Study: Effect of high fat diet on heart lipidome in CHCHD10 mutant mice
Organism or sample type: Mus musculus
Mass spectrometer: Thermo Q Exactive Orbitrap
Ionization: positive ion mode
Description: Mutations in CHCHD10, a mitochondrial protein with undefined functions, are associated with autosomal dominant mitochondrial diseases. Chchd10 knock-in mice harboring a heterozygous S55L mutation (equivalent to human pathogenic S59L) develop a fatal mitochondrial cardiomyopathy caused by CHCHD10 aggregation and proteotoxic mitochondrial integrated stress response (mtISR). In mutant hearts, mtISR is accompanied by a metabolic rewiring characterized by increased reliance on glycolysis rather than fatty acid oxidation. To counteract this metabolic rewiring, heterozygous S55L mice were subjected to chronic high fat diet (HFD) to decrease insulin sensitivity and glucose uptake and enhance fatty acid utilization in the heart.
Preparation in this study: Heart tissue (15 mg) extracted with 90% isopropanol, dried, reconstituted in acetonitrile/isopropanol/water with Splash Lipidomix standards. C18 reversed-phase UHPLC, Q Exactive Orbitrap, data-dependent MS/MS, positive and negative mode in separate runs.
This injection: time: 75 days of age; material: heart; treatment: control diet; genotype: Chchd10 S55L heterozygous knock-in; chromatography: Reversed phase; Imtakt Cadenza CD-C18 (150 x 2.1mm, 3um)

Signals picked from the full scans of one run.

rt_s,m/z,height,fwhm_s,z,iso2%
1425,988.8307,3.2e5,11,1,-
1425,482.4045,3.0e5,28,-,-
1425,967.7145,2.9e5,8,-,-
1425,958.8557,2.9e5,8,1,-
1425,509.4556,2.7e5,7,-,-
1425,932.8392,2.7e5,7,1,43
1426,426.4662,1.4e6,7,1,-
1426,1016.8615,3.0e5,11,1,-
1426,415.2109,2.7e5,34,-,-
1428,832.7377,3.3e6,12,1,-
1428,858.7533,3.0e6,11,1,-
1428,1038.8807,6.1e5,13,1,-
1428,660.9514,3.9e5,43,-,-
1428,780.7782,3.3e5,8,1,-
1428,785.6612,3.2e5,11,-,-
1428,811.6777,3.0e5,7,-,-
1429,998.8140,3.7e6,14,1,-
1429,884.7694,2.5e6,12,1,-
1429,909.7703,1.0e6,10,-,-
1429,920.8230,9.7e5,8,1,-
1429,964.8307,8.7e5,10,1,-
1429,993.8648,6.5e5,11,-,-
1429,1018.8768,3.6e5,7,-,-
1429,916.9764,2.4e5,6,-,-
1430,927.7392,3.0e6,18,-,-
1430,908.7691,9.4e5,12,-,-
1430,1007.8811,8.7e5,22,-,-
1430,943.7137,8.0e5,8,1,-
1430,934.7850,6.8e5,12,-,-
1430,894.8083,6.3e5,10,1,-
1430,922.6882,4.0e5,5,-,-
1430,736.0606,3.4e5,13,-,-
1430,979.8500,3.2e5,12,-,-
1430,773.6617,3.0e5,10,1,-
1430,837.7713,2.7e5,13,-,-
1431,1024.8288,1.1e6,11,1,-
1431,799.6767,7.6e5,11,1,-
1431,736.7530,4.5e5,6,1,-
1431,922.8796,4.3e5,5,-,-
1431,738.0578,4.2e5,19,-,-
1431,550.4907,3.5e5,13,-,-
1431,977.7556,3.3e5,12,1,-
1431,960.7992,3.1e5,6,-,-
1431,910.8577,2.8e5,6,-,-
1431,955.7613,2.4e5,6,-,-
1433,878.8136,9.9e5,13,1,-
1433,841.6650,6.1e5,6,-,-
1433,1019.8796,3.2e5,8,-,-
1433,979.7689,3.1e5,8,-,-
1434,825.6919,1.9e6,12,1,-
1434,904.8279,1.8e6,11,1,26
1434,858.8249,1.4e6,8,1,-
1434,576.5058,1.0e6,12,-,-
1434,832.8106,8.8e5,11,1,-
1434,884.8395,7.7e5,8,1,-
1434,663.9476,6.1e5,22,1,-
1434,521.4560,5.5e5,8,-,-
1434,935.7881,5.2e5,10,-,-
1434,706.6488,4.5e5,11,-,-
1434,495.4408,4.3e5,8,-,-
1434,853.8051,4.2e5,6,-,-
1434,829.7266,4.0e5,7,-,-
1434,814.7978,3.0e5,8,-,-
1434,748.5264,2.3e5,28,-,-
1435,930.8460,4.0e6,10,1,25
1435,916.8307,2.9e6,10,1,-
1435,893.6981,2.3e6,10,1,-
1435,954.8459,2.3e6,11,1,-
1435,890.8155,1.5e6,10,1,-
1435,549.4873,1.4e6,8,-,-
1435,573.4867,1.1e6,10,1,-
1435,893.5819,1.1e6,8,-,-
1435,867.6814,1.0e6,12,1,-
1435,523.4714,7.7e5,8,-,-
1435,840.8124,4.4e5,5,-,-
1435,936.6888,3.6e5,12,-,-
1436,968.8626,4.5e6,11,1,-
1436,914.8161,3.1e6,13,1,-
1436,919.7138,2.5e6,11,1,26
1436,881.7587,9.9e5,11,1,-
1436,547.4716,8.5e5,8,1,-
1436,866.7330,6.0e5,13,-,-
1436,962.7009,4.7e5,8,-,-
1436,984.8341,2.6e5,11,-,-
1437,942.8455,4.8e6,10,1,-
1437,940.8328,3.4e6,11,1,-
1437,768.6643,3.0e6,10,1,24
1437,876.7810,2.3e6,10,-,-
1437,928.8324,1.8e6,11,1,-
1437,953.7538,1.6e6,19,1,-
1437,910.7835,1.4e6,23,1,-
1437,855.7415,1.3e6,10,1,-
1437,906.7480,5.3e5,6,-,-
1437,1068.8399,5.2e5,10,1,-
1440,928.7424,2.1e6,18,-,-
1440,1006.8775,1.3e6,22,-,-
1440,578.6224,1.0e6,5,-,-
1440,1032.8924,7.3e5,12,1,-
1440,1018.8761,5.8e5,7,-,-
1440,969.7282,3.7e5,17,-,-
